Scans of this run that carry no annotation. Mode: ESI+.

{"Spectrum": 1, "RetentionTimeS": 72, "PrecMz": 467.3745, "mz": [59.063,69.045,95.085,116.965,117.970,147.122,157.095,161.130,187.153,189.164,195.037,195.056,211.206,277.210,291.232,291.253,301.219,303.227,309.239,315.272,319.222,319.237,337.228,367.330,395.337,403.352,407.186,413.333,413.349,413.369,416.028,431.351,431.382,449.369,450.204,467.369], "relInt": [0.04,0.04,0.05,0.04,0.04,0.09,0.06,0.09,0.05,0.07,0.20,0.10,0.15,0.09,0.18,0.06,0.06,0.09,0.17,0.12,0.09,0.06,0.24,0.10,0.38,0.24,0.31,0.23,0.35,0.07,0.14,0.63,0.11,0.43,0.15,1.00]}

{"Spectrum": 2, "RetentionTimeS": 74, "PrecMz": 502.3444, "mz": [59.062,60.064,71.087,81.071,95.082,105.070,117.068,119.082,125.000,127.110,133.063,133.085,133.102,145.100,147.067,161.138,185.133,187.148,191.176,203.178,247.204,265.164,269.232,281.247,299.250,319.227,330.281,360.112,361.274,361.851,441.981,443.264,467.265,467.388,484.280,493.836], "relInt": [0.24,0.03,0.03,0.03,0.02,0.02,0.02,0.03,0.02,0.02,0.03,0.02,0.02,0.02,0.01,0.01,0.03,0.04,0.03,0.04,0.02,0.02,0.04,0.02,0.02,0.04,0.03,0.02,1.00,0.02,0.05,0.02,0.02,0.03,0.16,0.03]}

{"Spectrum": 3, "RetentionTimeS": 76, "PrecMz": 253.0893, "mz": [59.063,88.937,114.952,116.968,134.979,152.988,195.037,253.091], "relInt": [0.34,0.03,0.04,0.71,0.07,0.04,1.00,0.10]}

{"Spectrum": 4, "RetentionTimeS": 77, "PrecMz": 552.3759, "mz": [104.108,119.086,181.022,184.072,241.093,476.307,476.336,489.403,492.790,494.323,499.377,511.106,517.391,527.337,535.240,535.396,544.338,552.378], "relInt": [0.05,0.02,0.01,0.13,0.01,0.06,0.01,0.01,0.01,1.00,0.03,0.01,0.05,0.02,0.02,0.04,0.02,0.08]}

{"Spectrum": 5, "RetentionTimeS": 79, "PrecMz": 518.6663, "mz": [86.099,104.104,104.111,133.081,147.063,184.071,192.957,337.278,398.241,415.219,421.335,421.356,438.378,447.278,455.167,455.190,457.223,458.237,459.242,469.253,473.190,483.259,483.308,483.373,483.389,492.321,494.325,500.317,501.251,501.264,501.278,501.300,501.386,501.410,516.300,516.310], "relInt": [0.08,0.09,0.05,0.06,0.04,1.00,0.11,0.09,0.03,0.25,0.03,0.37,0.28,0.10,0.04,0.25,0.25,0.18,0.35,0.04,0.05,0.07,0.51,0.22,0.07,0.11,0.15,0.11,0.04,0.11,0.11,0.15,0.28,0.11,0.19,0.07]}

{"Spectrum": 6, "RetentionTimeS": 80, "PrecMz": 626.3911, "mz": [104.107,184.073,461.205,503.185,505.195,550.331,564.241,564.299,566.271,566.307,566.519,568.337,570.218,626.393], "relInt": [0.03,0.10,0.04,0.02,0.02,0.04,0.02,0.04,0.01,0.03,0.03,1.00,0.01,0.10]}

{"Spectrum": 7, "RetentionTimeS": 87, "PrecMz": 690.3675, "mz": [184.073,478.327,496.338,504.308,505.309,630.194,690.368], "relInt": [0.34,0.04,1.00,0.01,0.01,0.07,0.18]}

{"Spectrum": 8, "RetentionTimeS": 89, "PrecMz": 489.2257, "mz": [59.063,105.071,195.032,236.975,237.090,249.115,383.142,387.111,416.212,471.374,472.280,489.223], "relInt": [0.43,0.09,0.08,0.01,0.03,0.03,0.04,0.12,0.06,0.02,0.03,1.00]}

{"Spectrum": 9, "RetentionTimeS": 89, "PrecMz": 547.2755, "mz": [59.063,86.097,104.108,105.109,119.085,124.999,184.073,185.076,195.036,258.112,364.294,383.142,470.276,528.340,529.345,530.375,545.597,547.280], "relInt": [0.07,0.05,0.19,0.05,0.03,0.05,1.00,0.21,0.06,0.03,0.02,0.04,0.04,0.05,0.33,0.13,0.07,0.36]}

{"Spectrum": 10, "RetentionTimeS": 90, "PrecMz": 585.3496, "mz": [59.062,95.088,104.108,105.114,113.098,116.967,184.074,195.037,195.065,196.037,232.994,237.074,262.082,299.136,313.274,391.260,391.312,421.249,422.223,437.223,485.794,496.329,497.346,515.314,525.234,525.263,525.301,525.338,526.248,549.455,567.085,583.444], "relInt": [0.22,0.03,0.25,0.05,0.13,0.05,0.11,0.19,0.04,0.10,0.14,0.05,0.05,0.09,0.06,0.07,0.05,0.14,0.17,0.05,0.13,0.08,0.08,0.88,0.34,0.06,0.30,0.10,1.00,0.06,0.04,0.10]}

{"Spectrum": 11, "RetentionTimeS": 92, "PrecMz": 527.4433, "mz": [59.063,89.061,104.107,113.095,125.000,163.111,184.072,227.204,238.998,299.103,319.203,327.186,327.203,365.139,415.028,419.189,432.075,459.254,467.141,467.176,468.266,469.331,478.323,494.330,495.336,497.785,502.264,502.302,507.341,510.319,510.389,510.404,518.315,518.334,519.327,527.440], "relInt": [0.24,0.01,0.04,0.04,0.01,0.01,0.10,0.01,0.03,0.01,0.02,0.01,0.04,0.04,0.03,0.03,0.01,0.03,0.02,0.02,0.02,0.04,0.03,0.02,0.02,0.02,0.05,0.02,0.02,0.15,0.01,0.05,0.02,0.02,0.05,1.00]}

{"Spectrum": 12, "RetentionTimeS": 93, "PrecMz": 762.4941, "mz": [104.109,162.946,184.074,419.191,431.186,459.247,475.216,478.263,478.278,478.316,480.277,482.740,496.347,497.342,509.260,509.276,515.313,516.324,518.295,518.328,519.317,534.289,552.320,568.338,702.244,702.281,726.424,760.034,762.492], "relInt": [0.02,0.01,0.01,0.01,0.01,0.01,0.02,0.02,0.01,0.01,0.01,0.02,0.01,0.01,0.03,0.01,0.01,0.01,0.01,0.04,0.02,0.06,0.01,0.19,0.02,0.01,0.01,0.01,1.00]}

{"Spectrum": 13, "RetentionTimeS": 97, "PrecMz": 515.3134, "mz": [86.098,104.107,162.946,180.958,181.026,184.075,192.957,236.983,240.100,254.997,260.928,286.938,290.932,295.197,296.056,313.273,316.948,350.178,359.180,376.023,419.185,419.261,431.185,449.188,475.216,476.770,478.247,478.266,478.326,485.775,496.340,513.665,515.314], "relInt": [0.01,0.11,0.02,0.01,0.01,0.02,0.01,0.01,0.02,0.01,0.01,0.01,0.01,0.01,0.01,0.04,0.01,0.01,0.01,0.01,0.03,0.01,0.04,0.01,0.01,0.01,0.01,0.03,0.16,0.05,0.01,0.01,1.00]}

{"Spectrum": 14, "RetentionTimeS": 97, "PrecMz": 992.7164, "mz": [184.074,478.330,479.333,496.341,497.345,599.437,600.444,989.478], "relInt": [0.13,0.09,0.10,1.00,0.98,0.06,0.10,0.07]}

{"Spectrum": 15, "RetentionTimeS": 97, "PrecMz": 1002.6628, "mz": [104.108,184.072,459.249,478.331,479.330,496.340,497.345,510.351,518.322,534.299,599.435,755.005,988.483,991.673,992.674,999.441,1002.659], "relInt": [0.01,0.02,0.02,0.02,0.02,0.23,0.06,0.01,0.11,0.02,0.01,0.01,0.01,0.66,0.07,0.02,1.00]}

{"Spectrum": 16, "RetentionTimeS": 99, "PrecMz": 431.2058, "mz": [77.017,95.028,116.967,140.983,159.016,161.075,161.095,195.034,225.044,225.058,225.072,233.108,237.082,337.192], "relInt": [0.16,0.14,0.16,0.14,0.04,0.34,0.37,0.41,0.68,0.18,0.13,0.11,1.00,0.65]}

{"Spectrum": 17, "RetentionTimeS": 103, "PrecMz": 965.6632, "mz": [104.106,459.245,460.251,485.262,496.338,497.345,518.322,519.325,520.340,522.354,523.363,544.335,545.338,859.504,861.492,903.498,904.368,905.319,907.500,965.663], "relInt": [0.02,0.09,0.06,0.01,0.12,0.08,1.00,0.88,0.01,0.03,0.02,0.11,0.10,0.02,0.01,0.01,0.01,0.01,0.01,0.45]}

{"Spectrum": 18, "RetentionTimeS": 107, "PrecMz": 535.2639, "mz": [59.062,104.107,107.084,161.091,162.102,184.074,195.037,237.160,240.097,255.164,282.048,327.284,341.270,363.173,367.260,432.954,435.159,457.210,476.234,477.223,487.267,490.298,500.385,504.323,504.452,505.790,505.801,517.386,523.351,523.369,535.270], "relInt": [0.22,0.05,0.01,0.01,0.01,0.03,0.01,0.01,0.02,0.01,0.01,0.02,0.06,0.05,0.01,0.02,0.02,0.03,0.03,0.02,0.02,0.02,0.02,0.01,0.02,0.01,0.02,0.01,0.02,0.02,1.00]}

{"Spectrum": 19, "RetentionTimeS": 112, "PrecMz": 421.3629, "mz": [56.969,59.062,107.084,112.994,149.031,184.077,240.092,240.129,256.995,281.162,303.216,313.994,319.214,320.196,321.209,337.208,338.201,386.155,403.316,421.363], "relInt": [0.02,0.39,0.02,0.01,0.02,0.06,0.05,0.01,0.10,0.23,0.03,0.02,0.15,0.43,0.08,0.09,0.05,0.05,0.05,1.00]}

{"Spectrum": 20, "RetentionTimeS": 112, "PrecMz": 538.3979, "mz": [104.108,117.009,147.020,151.109,181.027,184.071,207.175,213.051,240.101,259.012,283.053,371.303,391.355,405.371,409.120,419.387,457.399,465.180,467.387,478.192,478.822,480.344,485.400,496.199,497.274,503.377,503.408,521.187,521.245,521.420], "relInt": [0.03,0.01,0.03,0.01,0.02,0.02,0.01,0.01,0.02,0.20,0.01,0.01,0.03,0.01,0.03,0.02,0.01,0.15,0.03,0.03,0.02,1.00,0.05,0.02,0.01,0.01,0.14,0.05,0.05,0.14]}

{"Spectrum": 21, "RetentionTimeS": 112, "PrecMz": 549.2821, "mz": [59.062,104.107,184.073,185.074,185.084,195.036,228.999,252.145,435.172,437.197,490.235,531.362,547.521,549.283], "relInt": [0.16,0.03,0.07,0.02,0.01,0.02,0.01,0.01,0.04,0.06,0.03,0.02,0.01,1.00]}

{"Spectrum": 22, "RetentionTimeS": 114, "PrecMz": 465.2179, "mz": [119.086,145.103,147.038,149.050,165.039,165.052,167.061,195.045,197.072,205.100,207.117,209.131,213.051,219.115,220.124,221.140,222.141,223.150,225.067,234.145,235.148,237.165,238.102,259.012,263.096,281.109,299.122,313.138,331.144,344.023,345.205,363.205,405.192,429.339,448.354,465.220], "relInt": [0.09,0.02,0.03,0.05,0.02,0.04,0.06,0.03,0.08,0.02,0.02,0.02,0.04,0.02,0.34,0.02,0.07,0.15,0.07,0.02,1.00,0.20,0.02,0.05,0.02,0.13,0.10,0.14,0.53,0.02,0.03,0.03,0.02,0.02,0.02,0.23]}

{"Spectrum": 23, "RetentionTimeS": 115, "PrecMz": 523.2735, "mz": [59.063,86.099,104.108,105.111,125.001,166.063,184.073,185.077,258.109,339.288,340.294,359.187,488.141,504.344,505.348,523.271], "relInt": [0.24,0.05,0.19,0.04,0.07,0.02,1.00,0.19,0.02,0.02,0.04,0.03,0.02,0.08,0.30,0.59]}

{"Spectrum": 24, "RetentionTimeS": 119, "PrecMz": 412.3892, "mz": [59.063,100.114,105.071,145.095,149.024,193.062,217.017,217.030,218.021,293.012,412.391], "relInt": [0.77,0.03,0.01,0.02,0.06,0.01,0.12,0.07,0.18,0.08,1.00]}

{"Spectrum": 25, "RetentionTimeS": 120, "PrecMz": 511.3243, "mz": [86.098,104.108,105.111,125.000,166.062,184.073,185.076,258.110,327.293,328.292,434.272,492.343,493.346], "relInt": [0.05,0.25,0.07,0.07,0.02,1.00,0.28,0.02,0.03,0.05,0.02,0.03,0.43]}

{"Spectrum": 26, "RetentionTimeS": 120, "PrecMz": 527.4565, "mz": [59.062,89.061,90.064,133.086,134.088,177.112,178.115,221.138,222.142,239.149,240.153,283.175,284.179,309.192,327.201,328.205,510.180,510.407,525.754], "relInt": [0.02,0.24,0.04,0.39,0.12,0.18,0.06,0.05,0.02,0.05,0.03,0.05,0.05,0.02,0.97,1.00,0.03,0.28,0.02]}

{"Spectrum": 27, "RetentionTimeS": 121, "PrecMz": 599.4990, "mz": [59.063,69.046,97.073,104.108,119.088,163.108,179.105,184.074,195.027,195.039,219.170,318.993,319.195,327.292,337.209,364.181,435.176,435.236,436.254,470.222,526.268,526.290,526.313,529.322,529.352,529.834,531.278,532.343,539.353,581.356,581.376,599.496], "relInt": [0.16,0.03,0.01,0.02,0.01,0.02,0.07,0.11,0.01,0.01,0.04,0.02,0.15,0.01,0.07,0.07,0.05,0.04,0.07,0.14,0.02,0.13,0.02,0.14,0.02,0.03,0.13,0.02,0.07,0.02,0.03,1.00]}

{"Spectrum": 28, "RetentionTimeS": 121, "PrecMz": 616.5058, "mz": [89.062,133.087,134.087,178.116,338.232,415.255,416.257,417.261,451.209,498.148,555.421,557.164,599.461,601.156,614.191,614.218], "relInt": [0.05,0.10,0.04,0.04,0.05,0.10,0.21,0.27,0.06,0.17,0.05,1.00,0.14,0.04,0.08,0.06]}

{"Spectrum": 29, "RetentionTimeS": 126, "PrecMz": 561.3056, "mz": [59.063,104.106,281.172,297.033,353.042,485.038,499.087,501.041,501.076,501.117,501.158,501.193,501.227,501.272,501.302,508.214,519.089,543.372,543.413,559.505,559.534,561.307], "relInt": [0.14,0.01,0.01,0.01,0.01,0.01,0.01,0.01,0.13,0.01,0.01,0.01,0.01,0.02,0.01,0.01,0.01,0.01,0.01,0.01,0.01,1.00]}

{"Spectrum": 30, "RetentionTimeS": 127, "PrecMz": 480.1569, "mz": [73.048,149.045,167.055,191.002,207.032,209.010,223.064,225.043,241.071,248.988,265.020,266.999,268.979,281.052,285.009,297.083,299.062,341.018,355.071,359.028,371.102,429.090,445.121,463.130,480.157], "relInt": [0.02,0.10,0.05,0.02,0.33,0.04,0.87,0.17,0.02,0.02,0.07,0.12,0.02,1.00,0.03,0.50,0.19,0.06,0.37,0.01,0.40,0.04,0.12,0.34,0.08]}

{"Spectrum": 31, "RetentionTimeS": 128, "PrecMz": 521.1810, "mz": [59.063,59.084,81.071,147.021,195.038,213.050,213.065,215.148,259.010,284.111,313.127,321.023,377.090,433.147,447.181,448.203,465.186,504.243,504.265,521.179], "relInt": [0.59,0.01,0.01,0.06,0.07,0.05,0.02,0.02,0.13,0.01,0.06,0.10,0.04,0.05,0.05,0.02,0.26,0.01,0.17,1.00]}

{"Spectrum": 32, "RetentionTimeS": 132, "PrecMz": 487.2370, "mz": [69.075,133.040,149.040,151.051,197.015,217.099,232.991,235.110,281.068,341.308,426.999,431.177,470.117,485.688,487.236], "relInt": [0.01,0.01,0.03,0.06,0.02,0.20,0.01,0.37,0.27,0.02,0.02,0.01,0.02,0.01,1.00]}

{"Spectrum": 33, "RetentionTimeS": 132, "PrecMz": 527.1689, "mz": [59.062,89.058,104.103,124.996,127.023,133.085,184.072,185.077,186.077,187.083,195.036,223.052,224.061,280.113,308.115,322.037,327.189,327.204,336.185,398.051,453.113,454.128,457.153,471.111,471.133,509.186,509.210,509.408,510.190,510.227,527.173], "relInt": [0.02,0.01,0.01,0.01,0.01,0.01,0.19,0.09,0.05,0.02,0.02,0.05,0.02,0.02,0.02,0.05,0.02,0.02,0.02,0.02,0.08,0.12,0.05,0.06,0.01,0.06,0.02,0.01,0.67,0.02,1.00]}

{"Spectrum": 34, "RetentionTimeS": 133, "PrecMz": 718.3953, "mz": [89.059,133.087,177.111,184.072,265.170,459.220,459.271,503.300,504.292,504.309,505.313,506.357,522.743,524.369,531.286,546.353,598.292,622.342,658.431,701.551,718.402], "relInt": [0.02,0.04,0.02,0.30,0.01,0.01,0.02,0.05,0.02,0.07,0.09,0.03,0.01,1.00,0.02,0.02,0.06,0.04,0.02,0.01,0.19]}

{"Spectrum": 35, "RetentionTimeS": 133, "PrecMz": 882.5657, "mz": [133.086,151.095,177.110,195.123,352.318,377.326,393.100,394.352,531.273,532.276,533.280,548.297,549.293,550.307,822.543,882.560], "relInt": [0.01,0.01,0.01,0.33,0.02,0.62,0.01,1.00,0.04,0.07,0.07,0.01,0.01,0.02,0.01,0.12]}

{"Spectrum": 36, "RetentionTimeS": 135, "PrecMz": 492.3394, "mz": [86.097,124.999,161.096,163.013,167.106,181.029,184.071,195.035,209.003,223.166,225.041,235.077,239.171,251.047,251.202,281.050,297.086,299.063,307.108,362.013,363.170,419.233,429.368,433.238,433.273,434.288,439.358,457.166,457.365,475.192,475.296,475.374,492.343], "relInt": [0.02,0.01,0.04,0.02,0.01,0.01,0.01,0.01,0.01,0.01,0.02,0.01,0.01,0.05,0.04,0.06,0.02,0.01,0.06,0.01,0.14,0.09,0.01,0.01,0.04,0.01,0.02,0.01,0.02,0.01,0.15,0.06,1.00]}

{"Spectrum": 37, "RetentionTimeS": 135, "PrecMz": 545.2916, "mz": [59.061,104.104,217.019,281.069,345.203,351.218,426.999,485.284,486.254,486.275,486.946,487.247,504.189,509.283,545.286], "relInt": [0.06,0.02,0.01,0.02,0.01,0.02,0.02,0.02,0.01,0.12,0.02,0.08,0.06,0.02,1.00]}

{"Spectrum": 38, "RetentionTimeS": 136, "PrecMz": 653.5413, "mz": [59.062,123.091,184.074,219.174,295.195,296.198,313.204,314.209,336.973,355.212,356.221,397.007,459.341,473.160,491.190,533.191,533.347,535.202,551.191,551.386,551.439,552.439,570.446,573.427,573.457,593.210,593.392,593.416,595.439,611.425,612.461,616.175,633.423,635.452,651.451,653.546], "relInt": [0.14,0.14,0.01,0.01,0.08,0.07,0.05,0.03,0.01,0.02,0.02,0.02,0.05,0.02,0.01,0.08,0.02,0.02,0.03,0.02,0.03,0.19,0.04,0.02,0.01,0.02,0.03,0.02,0.02,0.02,0.05,0.09,0.04,0.03,0.03,1.00]}

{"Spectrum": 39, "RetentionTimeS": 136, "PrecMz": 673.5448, "mz": [89.061,133.086,134.090,177.111,178.115,221.140,295.194,296.199,297.205,415.254,416.257,459.280,460.284,490.358,552.443,553.440,613.347,613.458,614.352,656.502,671.381], "relInt": [0.15,0.37,0.08,0.19,0.07,0.05,0.07,0.08,0.04,0.04,0.04,0.83,1.00,0.12,0.07,0.21,0.04,0.07,0.14,0.17,0.09]}

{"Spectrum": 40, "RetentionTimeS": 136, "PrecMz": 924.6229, "mz": [119.085,133.091,195.123,217.016,217.027,377.324,394.350,394.393,411.053,412.050,488.281,509.232,531.273,532.269,546.344,546.363,547.342,668.126,668.261,796.390,804.299,864.347,864.399,864.471,864.495,864.539,907.408,924.620], "relInt": [0.01,0.02,0.25,0.02,0.03,0.58,1.00,0.02,0.23,0.08,0.02,0.02,0.08,0.02,0.08,0.11,0.02,0.02,0.04,0.03,0.01,0.06,0.03,0.02,0.02,0.08,0.02,0.15]}

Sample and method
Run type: pooled QC
Method: positive ion mode
Title: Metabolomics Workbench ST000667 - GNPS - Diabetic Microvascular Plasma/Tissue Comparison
